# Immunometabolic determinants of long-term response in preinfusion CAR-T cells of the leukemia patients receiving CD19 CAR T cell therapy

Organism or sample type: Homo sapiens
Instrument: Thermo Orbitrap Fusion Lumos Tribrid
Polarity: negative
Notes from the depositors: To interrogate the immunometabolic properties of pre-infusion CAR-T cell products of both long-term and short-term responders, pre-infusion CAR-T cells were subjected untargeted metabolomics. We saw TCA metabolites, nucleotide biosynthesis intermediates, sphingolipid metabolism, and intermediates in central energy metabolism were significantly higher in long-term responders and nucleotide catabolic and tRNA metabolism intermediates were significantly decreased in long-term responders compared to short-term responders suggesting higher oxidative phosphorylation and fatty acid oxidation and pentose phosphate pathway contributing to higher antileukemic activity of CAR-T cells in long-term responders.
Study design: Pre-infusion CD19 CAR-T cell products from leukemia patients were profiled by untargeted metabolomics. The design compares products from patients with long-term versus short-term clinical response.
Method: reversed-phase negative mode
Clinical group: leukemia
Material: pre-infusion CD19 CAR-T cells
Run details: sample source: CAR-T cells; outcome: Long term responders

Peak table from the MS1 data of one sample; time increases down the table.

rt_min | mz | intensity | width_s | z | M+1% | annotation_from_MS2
7.58 | 320.998 | 4.6e5 | 23 | - | - |
7.59 | 300.992 | 4.5e5 | 46 | - | - |
7.63 | 112.986 | 9.8e5 | 129 | - | - | C2F3O2-
7.65 | 314.989 | 4.9e5 | 4 | - | - |
7.69 | 274.977 | 7.1e5 | 3 | - | - |
7.77 | 293.176 | 1.1e6 | 3 | 1 | 18 |
7.77 | 236.106 | 4.8e5 | 3 | - | - |
7.82 | 373.011 | 5.9e5 | 52 | - | - |
7.82 | 247.000 | 4.8e5 | 45 | - | - | C8H2F7O-
7.83 | 322.994 | 4.1e5 | 35 | - | - |
7.86 | 374.246 | 1.3e6 | 3 | 1 | 23 |
7.86 | 420.251 | 4.0e5 | 3 | 1 | 27 |
7.89 | 256.022 | 4.1e5 | 7 | - | - |
7.90 | 298.944 | 3.2e6 | 5 | 1 | 4 |
7.91 | 202.099 | 5.6e5 | 7 | - | - |
8.00 | 202.058 | 6.3e5 | 6 | - | - |
8.01 | 202.064 | 2.3e6 | 21 | - | - |
8.02 | 239.129 | 1.4e6 | 3 | 1 | 14 | C13H19O4-
8.02 | 195.140 | 1.1e6 | 3 | 1 | 13 |
8.02 | 405.017 | 5.3e5 | 50 | - | - |
8.03 | 355.001 | 4.6e5 | 31 | - | - |
8.06 | 431.185 | 6.0e5 | 3 | - | - |
8.11 | 358.995 | 4.3e5 | 57 | - | - |
8.14 | 194.083 | 7.5e5 | 3 | - | - | C10H12NO3-
8.15 | 391.002 | 5.1e5 | 47 | - | - |
8.16 | 116.929 | 2.0e6 | 34 | - | - |
8.16 | 202.088 | 1.7e6 | 8 | - | - |
8.16 | 433.012 | 4.1e5 | 65 | - | - |
8.18 | 112.986 | 1.2e6 | 33 | - | - |
8.19 | 202.090 | 2.9e6 | 20 | - | - |
8.21 | 202.058 | 9.3e5 | 5 | - | - |
8.21 | 423.008 | 4.7e5 | 58 | - | - |
8.22 | 437.024 | 4.7e5 | 48 | - | - |
8.24 | 201.685 | 6.4e5 | 14 | - | - |
8.27 | 202.476 | 6.4e5 | 4 | - | - |
8.28 | 202.055 | 6.3e5 | 6 | - | - |
8.32 | 202.061 | 1.2e6 | 10 | - | - |
8.32 | 455.014 | 4.7e5 | 65 | - | - |
8.34 | 202.064 | 3.1e6 | 15 | - | - |
8.34 | 202.057 | 1.1e6 | 11 | - | - |
